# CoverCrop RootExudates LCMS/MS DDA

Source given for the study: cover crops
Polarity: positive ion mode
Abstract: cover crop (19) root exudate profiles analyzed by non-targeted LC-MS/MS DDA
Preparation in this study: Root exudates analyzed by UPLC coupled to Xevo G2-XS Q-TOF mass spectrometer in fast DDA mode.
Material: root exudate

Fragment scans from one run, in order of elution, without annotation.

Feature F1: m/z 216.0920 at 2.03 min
m/z,abundance
55.0557,0.119
70.0274,0.270
74.0233,0.891
74.0292,0.240
75.0259,0.093
83.0843,0.293
83.0892,0.201
88.0398,1.000
88.0449,0.265
116.0316,0.224
134.0455,0.098
156.1053,0.069
157.0330,0.073
170.1234,0.051

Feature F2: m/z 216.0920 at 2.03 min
m/z,abundance
55.0543,0.201
70.0286,0.348
70.0335,0.086
74.0242,0.743
82.0620,0.030
83.0862,0.537
84.0875,0.054
88.0406,1.000
89.0423,0.059
98.0675,0.047
116.0383,0.169
134.0411,0.046
154.1611,0.042
156.0774,0.047

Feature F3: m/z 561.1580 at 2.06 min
m/z,abundance
219.1069,0.366
236.9116,0.634
237.2071,0.366
265.1352,0.535
296.0632,1.000
298.0717,0.423
302.1091,0.423
306.0817,0.493
308.0186,0.380
356.1251,0.423
378.2095,0.423
440.1555,0.479
504.2849,0.817
559.3960,0.394

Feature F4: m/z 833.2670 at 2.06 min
m/z,abundance
171.0769,0.068
208.0609,0.173
297.1098,1.000
298.1141,0.112
315.1066,0.065
333.1308,0.181
333.1431,0.158
351.1357,0.143
463.0917,0.081
464.1460,0.140
688.1401,0.107
773.9572,0.081
815.2530,0.129
833.2682,0.094

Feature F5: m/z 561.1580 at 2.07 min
m/z,abundance
102.0572,0.256
134.0517,0.512
279.1285,0.314
303.1109,0.290
308.0540,0.744
330.1664,0.988
333.0157,1.000
347.0265,0.349
386.0512,0.279
398.0037,0.256
399.1339,0.314
429.1327,0.500
433.7655,0.418
445.0386,0.337

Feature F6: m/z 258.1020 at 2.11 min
m/z,abundance
69.0338,0.075
95.0691,0.102
96.0454,1.000
97.0473,0.089
140.0352,0.104
140.0431,0.067
158.0413,0.077
171.0554,0.061
178.1214,0.189
198.1617,0.175
233.0802,0.082
240.1187,0.263
240.1376,0.086
241.1576,0.088

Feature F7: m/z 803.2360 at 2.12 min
m/z,abundance
262.1723,0.392
412.0819,0.490
465.0439,0.353
508.0892,0.549
510.0375,0.412
521.0728,0.490
523.0760,0.373
534.1495,0.412
567.0396,0.353
577.0296,1.000
640.2679,0.392
732.0952,0.412
767.1566,0.353

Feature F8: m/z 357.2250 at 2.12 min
m/z,abundance
100.1133,0.093
127.0820,0.052
143.9857,0.052
157.0547,0.069
158.1138,0.420
158.1207,1.000
159.1232,0.080
180.0206,0.401
190.9938,0.050
196.0473,0.057
210.0293,0.064
225.1333,0.097
252.0322,0.066
261.0721,0.081

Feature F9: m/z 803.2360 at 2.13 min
m/z,abundance
175.0711,0.488
401.0415,1.000
471.1378,0.439
498.0793,0.634
539.0505,0.537
540.1230,0.683
546.6484,0.732
557.0736,0.561
578.0143,0.683
668.0043,0.488
670.2417,0.537
717.1727,0.488
722.2065,0.488
789.7596,0.463

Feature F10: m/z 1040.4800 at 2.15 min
m/z,abundance
482.1690,0.189
634.3000,0.280
634.3266,0.182
635.3251,0.189
696.2584,0.265
730.3271,0.341
742.3394,0.924
801.3592,0.174
832.7828,0.159
837.3816,0.470
838.4128,0.167
1022.4529,0.538
1023.4692,1.000
1036.9784,0.205

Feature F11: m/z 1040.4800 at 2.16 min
m/z,abundance
345.1904,0.070
523.0524,0.062
634.3004,0.164
634.3365,0.078
635.3164,0.078
712.3330,0.060
730.3325,0.066
742.3327,0.110
837.3722,0.142
837.4056,0.096
1022.4241,0.126
1023.4304,0.084
1023.4592,0.100
1040.4766,1.000

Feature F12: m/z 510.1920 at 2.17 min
m/z,abundance
130.0562,0.043
149.0210,0.111
149.0296,0.046
167.0825,0.043
185.0383,0.065
201.1037,0.120
202.0714,0.048
222.1246,0.061
252.0737,0.056
300.0787,0.062
311.0753,1.000
312.0899,0.065
422.1378,0.045
502.2021,0.047
